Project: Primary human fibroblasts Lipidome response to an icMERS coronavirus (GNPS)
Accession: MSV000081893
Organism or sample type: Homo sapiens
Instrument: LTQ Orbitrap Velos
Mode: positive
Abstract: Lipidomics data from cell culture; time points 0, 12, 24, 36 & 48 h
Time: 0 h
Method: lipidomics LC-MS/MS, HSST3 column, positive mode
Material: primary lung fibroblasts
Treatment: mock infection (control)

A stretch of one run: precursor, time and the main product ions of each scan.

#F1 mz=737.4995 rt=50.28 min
> 184.009|318
> 185.020|41
> 227.161|60
> 255.259|91
> 283.288|40
> 309.351|53
> 310.676|28
> 311.327|62
> 312.326|34
> 351.312|24
> 548.657|21
> 552.556|124
> 595.745|96
> 596.564|1000
> 597.452|33
> 619.572|20
> 639.617|37
> 661.433|185
> 663.529|21
> 676.902|29
> 677.692|21
> 678.853|60
> 679.670|78
> 681.599|41
> 702.432|22
> 705.649|24
> 718.864|71
> 719.682|212
> 720.654|57

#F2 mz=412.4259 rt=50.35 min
> 123.039|21
> 295.254|21
> 301.169|200
> 326.392|30
> 338.408|57
> 339.283|28
> 342.419|123
> 352.362|115
> 353.316|22
> 366.269|42
> 367.333|20
> 370.313|22
> 377.404|161
> 380.318|47
> 394.412|1000
> 395.353|404
> 396.392|26

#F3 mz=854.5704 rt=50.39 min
> 184.039|1000
> 184.874|30
> 524.428|23
> 552.525|36
> 570.586|39
> 711.790|47
> 753.709|29
> 767.579|699
> 769.668|40
> 770.465|23
> 794.680|68
> 795.718|85
> 796.703|41
> 836.743|119
> 837.651|101
> 838.423|23

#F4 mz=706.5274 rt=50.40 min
> 184.073|1000
> 185.076|245
> 186.077|109

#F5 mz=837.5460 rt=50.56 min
> 98.973|23
> 106.887|36
> 112.973|24
> 131.079|22
> 133.086|54
> 146.981|481
> 155.972|24
> 184.073|1000
> 185.076|109
> 200.169|25
> 207.997|90
> 211.044|29
> 215.780|24
> 227.199|276
> 228.203|184
> 278.111|23
> 307.915|23
> 341.246|29
> 430.767|25
> 461.813|29
> 505.601|26
> 537.844|35
> 547.470|193
> 552.094|25
> 569.451|498
> 643.099|30
> 652.533|125
> 654.614|241
> 688.954|29
> 693.443|369
> 708.960|25
> 711.571|29
> 752.515|229
> 758.629|25
> 778.608|80

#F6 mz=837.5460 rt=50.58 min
> 227.280|49
> 228.203|25
> 577.570|40
> 651.601|112
> 652.637|1000
> 739.588|37
> 750.508|46
> 752.661|791
> 753.482|25
> 777.660|53
> 778.720|235
> 779.822|31
> 805.716|45
> 819.723|98
> 820.715|22

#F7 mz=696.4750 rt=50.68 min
> 95.086|70
> 123.080|71
> 133.085|141
> 169.022|75
> 184.072|472
> 186.076|157
> 227.199|189
> 228.204|152
> 255.231|223
> 256.236|135
> 257.238|108
> 261.062|83
> 262.251|87
> 281.246|455
> 282.250|175
> 298.186|67
> 309.278|603
> 310.283|175
> 311.295|258
> 363.169|162
> 364.172|149
> 392.463|78
> 480.239|109
> 481.250|116
> 495.267|78
> 496.266|81
> 527.252|324
> 528.257|1000
> 536.302|173
> 583.320|128
> 584.321|853
> 592.361|225
> 637.530|108
> 640.384|221
> 648.428|139
> 660.634|234

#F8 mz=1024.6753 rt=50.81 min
> 255.285|45
> 264.244|70
> 309.312|154
> 335.312|44
> 429.136|34
> 473.393|61
> 520.673|323
> 533.505|39
> 538.661|45
> 615.860|40
> 625.483|41
> 639.539|59
> 682.625|58
> 699.599|38
> 700.661|56
> 716.061|36
> 734.928|36
> 741.539|56
> 752.710|54
> 783.607|34
> 834.966|59
> 844.873|73
> 862.828|249
> 863.626|48
> 881.675|41
> 882.895|42
> 897.770|33
> 941.062|55
> 950.897|46
> 961.957|42
> 964.871|38
> 966.839|44
> 972.375|42
> 978.800|36
> 1006.891|1000
> 1007.796|167

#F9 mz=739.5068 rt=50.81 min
> 146.981|28
> 155.010|34
> 184.073|1000
> 185.076|143
> 556.439|40
> 598.487|41
> 608.667|31
> 624.387|50
> 680.435|51

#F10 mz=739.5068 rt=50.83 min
> 184.037|316
> 185.029|51
> 285.333|26
> 555.628|43
> 556.614|31
> 598.616|284
> 603.765|21
> 608.932|66
> 624.488|38
> 637.626|27
> 651.490|24
> 663.482|22
> 665.681|32
> 679.594|334
> 680.563|1000
> 681.697|77
> 683.465|26
> 703.718|34
> 707.856|31
> 720.776|25
> 721.700|184
> 722.550|26

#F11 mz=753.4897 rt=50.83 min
> 146.981|841
> 147.985|40
> 184.073|136
> 440.225|23
> 547.469|51
> 548.473|323
> 569.452|139
> 570.456|1000
> 693.442|52
> 694.447|672

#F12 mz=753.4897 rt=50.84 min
> 569.548|157
> 570.532|155
> 693.563|822
> 694.536|1000
> 695.521|20

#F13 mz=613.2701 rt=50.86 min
> 203.147|22
> 221.193|33
> 222.115|22
> 239.209|411
> 269.180|37
> 283.252|34
> 284.166|25
> 327.327|359
> 339.999|223
> 355.086|130
> 356.090|242
> 357.099|309
> 358.103|371
> 374.193|21
> 525.547|32
> 553.512|25
> 555.510|48
> 556.543|36
> 557.503|66
> 580.259|80
> 594.715|193
> 595.734|500
> 596.349|1000

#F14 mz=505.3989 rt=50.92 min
> 163.212|29
> 263.329|28
> 273.256|22
> 279.226|25
> 281.209|28
> 283.125|58
> 331.346|21
> 365.344|32
> 385.387|22
> 387.394|31
> 393.465|58
> 403.422|52
> 407.440|45
> 408.366|20
> 417.364|50
> 428.455|31
> 432.490|22
> 445.529|113
> 448.495|21
> 449.488|101
> 470.509|21
> 475.549|25
> 477.665|33
> 486.498|67
> 487.541|1000
> 488.587|87
> 496.963|92

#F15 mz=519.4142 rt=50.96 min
> 151.128|25
> 179.216|21
> 262.326|38
> 267.237|30
> 277.265|20
> 281.241|26
> 403.318|52
> 417.503|20
> 431.429|41
> 445.407|25
> 459.526|63
> 461.523|127
> 462.846|25
> 463.484|77
> 483.494|72
> 487.568|94
> 491.468|33
> 500.423|34
> 501.546|1000
> 502.496|118
> 503.213|46

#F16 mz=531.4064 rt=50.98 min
> 111.121|58
> 167.147|37
> 185.186|31
> 273.236|419
> 291.228|311
> 345.265|1000
> 345.873|65
> 475.459|71
> 513.479|663
> 514.556|21

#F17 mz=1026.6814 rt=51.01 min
> 227.268|145
> 255.301|39
> 260.177|41
> 283.333|185
> 485.664|34
> 520.552|156
> 521.611|168
> 522.768|187
> 535.350|37
> 539.576|34
> 540.742|108
> 563.715|40
> 647.353|33
> 674.641|34
> 684.820|68
> 715.954|71
> 717.554|38
> 765.674|37
> 772.546|43
> 777.627|58
> 786.840|46
> 795.768|39
> 845.801|47
> 847.026|64
> 860.288|36
> 864.028|64
> 864.932|92
> 867.931|44
> 955.743|37
> 967.053|77
> 973.861|43
> 988.885|41
> 994.404|34
> 995.324|69
> 1008.857|1000
> 1009.876|711

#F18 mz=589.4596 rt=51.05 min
> 165.173|24
> 249.209|28
> 265.283|50
> 305.298|38
> 311.332|22
> 319.364|47
> 325.323|42
> 327.254|40
> 341.300|64
> 343.032|24
> 377.410|25
> 447.389|25
> 449.677|20
> 463.509|45
> 473.478|48
> 475.508|33
> 476.557|22
> 477.506|45
> 487.398|40
> 495.523|29
> 500.891|29
> 501.587|64
> 513.459|43
> 515.611|86
> 529.604|157
> 530.554|55
> 531.618|336
> 533.512|208
> 543.736|45
> 545.223|31
> 553.570|95
> 557.635|60
> 559.732|33
> 570.602|113
> 571.585|1000
> 572.601|150

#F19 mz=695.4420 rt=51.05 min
> 109.101|30
> 137.096|42
> 146.981|41
> 151.111|24
> 179.143|28
> 184.073|775
> 185.076|270
> 186.077|176
> 193.158|102
> 221.153|637
> 281.247|22
> 307.108|88
> 363.171|1000
> 419.233|729
> 475.296|166
> 481.249|21
> 499.259|45
> 527.252|65
> 537.313|23
> 555.322|110
> 583.317|139
> 591.359|28
> 611.384|68
> 639.378|203
> 647.419|24
> 695.441|104

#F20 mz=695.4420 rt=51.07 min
> 184.100|63
> 185.063|30
> 336.375|21
> 363.222|108
> 419.319|314
> 475.356|414
> 565.396|27
> 570.665|29
> 571.697|21
> 583.487|58
> 593.496|33
> 611.492|40
> 621.458|66
> 639.493|667
> 647.541|1000
> 661.610|25
> 677.608|108

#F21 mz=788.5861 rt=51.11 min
> 184.042|551
> 184.927|44
> 577.700|22
> 601.733|54
> 602.649|103
> 603.662|1000
> 604.590|32
> 605.659|22
> 647.646|237
> 703.669|179
> 728.811|39
> 729.675|161
> 730.680|254
> 745.748|23
> 770.103|30
> 770.753|140
> 771.789|68

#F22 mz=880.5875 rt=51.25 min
> 184.058|425
> 185.093|166
> 227.165|188
> 283.244|211
> 284.246|151
> 287.001|1000
> 310.325|95
> 410.230|73
> 475.553|83
> 538.643|94
> 553.826|81
> 596.548|93
> 618.536|92
> 623.617|81
> 625.637|467
> 687.447|106
> 691.821|83
> 706.684|74
> 721.662|102
> 730.597|74
> 739.456|110
> 741.578|73
> 782.700|73
> 793.685|383
> 794.699|159
> 795.797|100
> 820.825|139
> 821.717|168
> 822.820|262
> 846.788|130
> 848.741|258
> 849.488|116
> 853.595|72
> 862.668|971
> 863.639|272
> 864.325|194

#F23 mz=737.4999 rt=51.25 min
> 146.981|154
> 184.073|460
> 185.076|84
> 227.200|24
> 514.499|23
> 532.511|24
> 554.489|1000
> 596.474|28
> 639.438|52
> 678.480|306

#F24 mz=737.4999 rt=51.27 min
> 184.144|46
> 552.691|139
> 554.555|53
> 596.587|169
> 639.520|100
> 677.711|39
> 678.622|1000
> 679.663|63
> 719.807|90

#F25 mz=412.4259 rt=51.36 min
> 300.334|62
> 301.187|81
> 338.409|32
> 394.452|1000
> 395.337|85

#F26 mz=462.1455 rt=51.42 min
> 96.908|28
> 106.889|34
> 109.101|42
> 123.117|41
> 132.161|28
> 143.148|27
> 149.044|230
> 150.043|68
> 170.217|28
> 180.948|25
> 225.044|53
> 235.099|28
> 341.015|116
> 342.018|430
> 347.759|27
> 359.027|350
> 360.028|1000
> 403.844|33
> 418.101|38
> 430.088|312
> 454.947|27

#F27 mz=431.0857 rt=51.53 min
> 320.981|32
> 341.123|173
> 342.108|188
> 343.077|1000
> 343.700|55
> 361.069|31

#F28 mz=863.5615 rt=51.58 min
> 256.188|42
> 298.959|54
> 414.128|43
> 465.334|42
> 505.356|45
> 521.721|68
> 539.024|40
> 577.711|100
> 581.448|54
> 597.514|55
> 598.414|55
> 603.707|120
> 640.178|49
> 650.722|95
> 651.651|178
> 677.737|118
> 678.735|1000
> 680.656|49
> 727.762|40
> 731.691|144
> 732.761|193
> 733.665|58
> 740.169|38
> 776.438|53
> 778.000|52
> 778.766|469
> 787.893|48
> 803.691|229
> 804.576|107
> 805.688|141
> 807.693|39
> 827.828|159
> 831.769|246
> 832.944|48
> 845.730|546
> 846.854|101

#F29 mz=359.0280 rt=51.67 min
> 99.944|464
> 109.102|695
> 121.100|855
> 130.968|420
> 135.115|673
> 149.131|666
> 177.164|506
> 211.769|373
> 251.047|989
> 265.024|1000
> 341.007|568

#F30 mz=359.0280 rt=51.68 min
> 116.062|41
> 122.051|68
> 123.120|50
> 135.043|77
> 137.169|81
> 148.980|163
> 163.090|60
> 173.075|122
> 177.219|101
> 191.208|324
> 200.160|86
> 209.214|94
> 209.849|56
> 211.130|61
> 213.245|82
> 219.268|80
> 229.251|67
> 233.257|169
> 244.300|60
> 261.300|84
> 269.237|55
> 271.180|125
> 283.255|55
> 285.317|107
> 298.295|131
> 299.244|91
> 300.344|78
> 301.297|67
> 303.273|217
> 313.208|255
> 320.018|104
> 331.276|67
> 337.901|41
> 341.401|1000
> 342.357|256
> 343.117|59

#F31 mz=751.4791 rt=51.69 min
> 184.112|24
> 610.610|105
> 647.533|169
> 705.512|1000
> 706.262|25

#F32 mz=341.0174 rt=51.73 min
> 123.130|56
> 323.403|45
> 325.005|1000
> 325.991|61
> 327.136|27

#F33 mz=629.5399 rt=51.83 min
> 203.190|22
> 204.243|25
> 269.257|38
> 270.254|46
> 271.271|29
> 341.400|543
> 342.376|1000
> 343.356|648
> 344.267|35
> 611.635|43

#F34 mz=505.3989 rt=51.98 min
> 223.264|27
> 237.203|21
> 239.291|26
> 253.290|54
> 263.283|34
> 265.257|36
> 282.185|23
> 283.209|41
> 295.283|23
> 342.881|21
> 347.258|21
> 374.371|22
> 415.976|23
> 417.329|41
> 427.681|35
> 428.426|26
> 431.468|39
> 432.401|36
> 447.544|150
> 449.458|99
> 460.511|25
> 463.535|29
> 469.570|151
> 470.286|25
> 475.573|61
> 487.567|1000
> 488.531|200
> 497.012|61

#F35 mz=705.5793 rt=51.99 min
> 184.057|1000
> 185.049|260
> 186.040|86
> 686.697|49
> 687.697|124

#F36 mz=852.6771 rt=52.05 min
> 227.158|575
> 255.220|285
> 283.252|1000
> 284.179|46
> 327.346|21
> 368.404|66
> 369.351|55
> 415.228|39
> 597.571|47
> 651.673|36
> 652.629|132
> 734.667|24
> 752.745|26
> 793.540|89
> 834.765|43
> 835.775|51

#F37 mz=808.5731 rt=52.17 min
> 184.088|1000
> 185.075|286
> 186.057|98
> 537.523|53
> 620.758|21
> 621.578|71
> 623.661|267
> 648.630|37
> 649.620|122
> 650.630|179
> 666.633|59
> 677.690|37
> 678.683|45
> 726.837|26
> 749.760|57
> 762.768|47
> 790.687|50
> 791.764|20

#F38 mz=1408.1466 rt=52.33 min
> 686.804|28
> 703.703|660
> 704.681|1000
> 705.664|472
> 717.713|29
> 718.688|38
> 886.164|29
> 886.857|366
> 887.792|700
> 888.742|418
> 889.429|20

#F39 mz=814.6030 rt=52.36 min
> 184.064|54
> 283.292|51
> 627.712|138
> 628.689|159
> 629.669|1000
> 630.390|39
> 631.484|25
> 673.759|144
> 716.680|28
> 755.617|61
> 796.773|46

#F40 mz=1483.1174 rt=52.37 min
> 703.628|457
> 704.372|25
> 717.710|20
> 780.649|748
> 781.369|30
> 794.675|82
> 963.739|1000
